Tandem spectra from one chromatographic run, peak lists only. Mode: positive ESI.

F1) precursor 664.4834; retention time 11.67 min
117.090[58]
380.244[75]
389.251[76]
409.266[90]
438.285[75]
438.791[81]
447.294[88]
467.312[100]
467.805[56]
496.326[62]
505.336[65]
525.350[52]
563.379[72]
621.413[68]

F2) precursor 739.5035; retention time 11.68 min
117.091[14]
438.289[11]
467.308[11]
496.327[10]
496.835[10]
525.348[10]
526.342[9]
554.363[9]
583.398[9]
599.502[27]
700.474[10]
736.485[10]
737.530[17]
739.500[100]

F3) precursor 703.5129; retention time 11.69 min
155.031[4]
438.284[4]
447.273[6]
449.290[8]
450.284[4]
549.484[12]
550.487[4]
569.381[3]
571.467[9]
572.474[3]
639.501[4]
701.476[13]
701.813[7]
703.511[100]

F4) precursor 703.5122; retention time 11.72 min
155.031[13]
447.271[15]
449.285[9]
540.361[6]
549.496[9]
554.376[8]
571.477[8]
639.493[8]
679.467[6]
700.515[8]
701.477[44]
701.553[7]
701.807[37]
703.513[100]

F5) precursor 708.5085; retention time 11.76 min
431.267[7]
439.205[10]
495.267[52]
496.268[26]
551.329[100]
552.332[33]
607.393[89]
608.395[42]
609.396[7]
639.494[15]
663.453[90]
664.456[50]
665.464[10]
705.529[8]

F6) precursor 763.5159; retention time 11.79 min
89.061[3]
101.071[100]
102.075[7]
164.008[3]
409.269[3]
497.335[3]
623.503[3]
664.316[4]
692.537[3]
760.029[3]
761.010[12]
761.262[21]
761.517[15]
761.766[13]

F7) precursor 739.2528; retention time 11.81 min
115.076[10]
117.089[10]
409.268[12]
526.341[9]
583.389[11]
599.506[28]
600.511[11]
613.910[10]
686.803[15]
736.487[9]
736.694[10]
736.891[16]
737.513[16]
739.253[100]

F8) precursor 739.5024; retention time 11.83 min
438.293[10]
455.295[12]
468.299[13]
525.349[17]
583.375[11]
599.505[25]
600.509[11]
642.424[10]
736.288[10]
736.485[20]
736.670[12]
736.885[12]
737.524[24]
739.501[100]

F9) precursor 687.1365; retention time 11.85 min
117.091[6]
389.255[7]
409.270[7]
438.285[7]
438.795[6]
447.291[9]
467.311[6]
496.333[6]
505.335[4]
554.373[5]
621.419[8]
679.452[5]
685.434[20]
687.137[100]

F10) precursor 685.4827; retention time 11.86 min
117.092[81]
380.249[69]
409.264[52]
438.289[61]
447.293[100]
467.309[89]
467.815[43]
496.830[45]
505.334[75]
525.354[60]
563.377[79]
621.420[73]
622.428[45]
679.464[57]

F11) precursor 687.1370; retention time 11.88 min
117.090[4]
389.249[6]
409.266[8]
438.289[6]
447.294[8]
467.310[8]
467.808[5]
496.324[5]
505.335[5]
525.351[4]
621.408[4]
679.463[7]
685.437[5]
687.136[100]

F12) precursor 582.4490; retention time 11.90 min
86.097[5]
103.124[3]
296.297[3]
313.321[6]
324.325[21]
325.330[4]
341.353[100]
342.358[22]
343.359[3]
352.356[2]
369.383[8]
579.529[3]
579.582[22]
580.587[11]

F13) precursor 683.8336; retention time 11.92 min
380.245[41]
409.266[33]
438.288[69]
447.291[47]
467.309[36]
496.332[40]
563.374[39]
615.499[100]
621.419[35]
679.458[53]
680.463[37]
680.707[61]
680.967[47]
681.223[42]

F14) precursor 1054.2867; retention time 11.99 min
245.223[7]
263.238[18]
281.248[8]
283.177[5]
307.263[69]
308.267[16]
482.316[8]
583.459[5]
657.368[16]
658.377[7]
701.392[8]
963.611[9]
1001.134[5]
1054.286[100]

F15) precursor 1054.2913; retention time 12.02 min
89.060[3]
163.146[4]
245.226[8]
263.235[15]
307.263[34]
308.269[13]
309.280[4]
482.309[5]
482.817[6]
657.369[13]
701.392[5]
963.626[8]
964.642[6]
1054.289[100]

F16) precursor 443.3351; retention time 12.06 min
441.317[9]
441.356[14]
443.335[100]

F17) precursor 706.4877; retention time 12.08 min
389.251[4]
409.265[5]
409.769[5]
438.290[5]
467.318[7]
468.317[4]
496.321[4]
496.833[5]
563.374[5]
621.408[4]
641.518[9]
679.465[4]
703.497[4]
706.485[100]

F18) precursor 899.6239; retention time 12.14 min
117.091[24]
186.124[12]
307.260[14]
409.265[14]
438.288[13]
467.304[18]
496.326[15]
525.353[14]
525.855[11]
554.372[18]
583.389[11]
583.888[11]
670.960[10]
899.623[100]

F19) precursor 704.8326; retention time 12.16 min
157.105[46]
380.246[72]
389.250[100]
409.266[53]
409.765[51]
438.292[86]
447.292[79]
467.309[57]
496.329[65]
505.335[57]
525.353[46]
563.375[47]
621.420[58]
679.463[54]

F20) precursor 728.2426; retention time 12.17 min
115.075[6]
175.135[9]
186.125[6]
438.296[9]
467.311[8]
504.326[6]
525.354[6]
620.407[8]
621.418[7]
706.149[11]
706.478[12]
726.483[7]
726.533[7]
728.244[100]

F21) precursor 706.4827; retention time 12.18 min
117.091[4]
409.269[5]
438.288[7]
447.294[5]
467.307[6]
467.813[4]
496.328[4]
505.332[5]
525.349[5]
563.381[4]
583.390[4]
679.461[5]
704.542[7]
706.483[100]

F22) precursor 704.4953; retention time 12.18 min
117.092[52]
186.124[38]
380.246[43]
409.265[84]
438.286[100]
447.293[73]
467.308[68]
496.330[84]
505.336[62]
525.352[45]
525.853[37]
554.369[41]
563.376[57]
679.459[49]

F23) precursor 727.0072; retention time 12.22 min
99.080[42]
233.176[42]
438.284[44]
447.293[40]
496.329[58]
525.354[100]
591.399[52]
612.413[76]
706.137[75]
706.485[76]
706.817[72]
724.816[44]
725.154[54]
725.482[45]

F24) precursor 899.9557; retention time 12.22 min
233.177[6]
307.262[7]
438.287[9]
467.308[11]
496.833[7]
525.358[7]
525.849[7]
554.374[13]
583.389[7]
612.410[10]
612.912[7]
897.619[6]
898.311[6]
899.955[100]

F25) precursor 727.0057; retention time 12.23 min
117.091[64]
409.266[49]
417.261[46]
438.285[50]
467.310[76]
475.304[51]
496.319[57]
533.347[47]
533.853[61]
583.386[50]
706.147[56]
706.482[100]
706.820[60]
725.483[59]

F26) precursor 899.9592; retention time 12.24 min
175.133[7]
307.263[9]
438.285[7]
467.307[8]
496.332[12]
496.831[9]
525.347[10]
525.855[7]
554.368[10]
583.393[11]
612.420[8]
795.545[7]
897.613[7]
899.956[100]

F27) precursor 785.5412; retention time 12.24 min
117.090[68]
175.130[62]
371.242[61]
389.246[74]
438.289[60]
467.808[58]
496.329[63]
525.350[100]
554.366[74]
583.387[83]
679.444[83]
782.597[64]
783.489[66]
783.560[70]

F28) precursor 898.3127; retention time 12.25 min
99.081[51]
117.092[100]
307.264[70]
380.244[52]
409.266[71]
438.289[65]
467.312[82]
496.328[59]
525.350[99]
554.368[62]
583.389[75]
612.416[72]
641.436[78]
737.507[62]

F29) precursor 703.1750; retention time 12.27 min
117.092[55]
380.248[63]
389.250[63]
409.268[78]
438.287[69]
438.791[69]
447.293[87]
467.311[100]
496.327[73]
496.829[62]
563.375[63]
621.424[68]
679.464[69]
701.534[77]

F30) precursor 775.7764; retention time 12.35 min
99.081[7]
117.091[15]
175.134[7]
184.072[20]
438.287[11]
467.813[7]
496.330[7]
525.343[10]
679.461[8]
772.581[8]
773.519[8]
773.553[8]
774.017[8]
775.773[100]

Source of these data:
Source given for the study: food metagenome
Mass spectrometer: maXis
Extract: ethanol-water (19:1)
Method: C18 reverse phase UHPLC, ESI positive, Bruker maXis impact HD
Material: Fish_based_zoo
Food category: food_source_complex
Setting: solid material, frozen
Title: GFOP - Food - Beverage - Data set 1
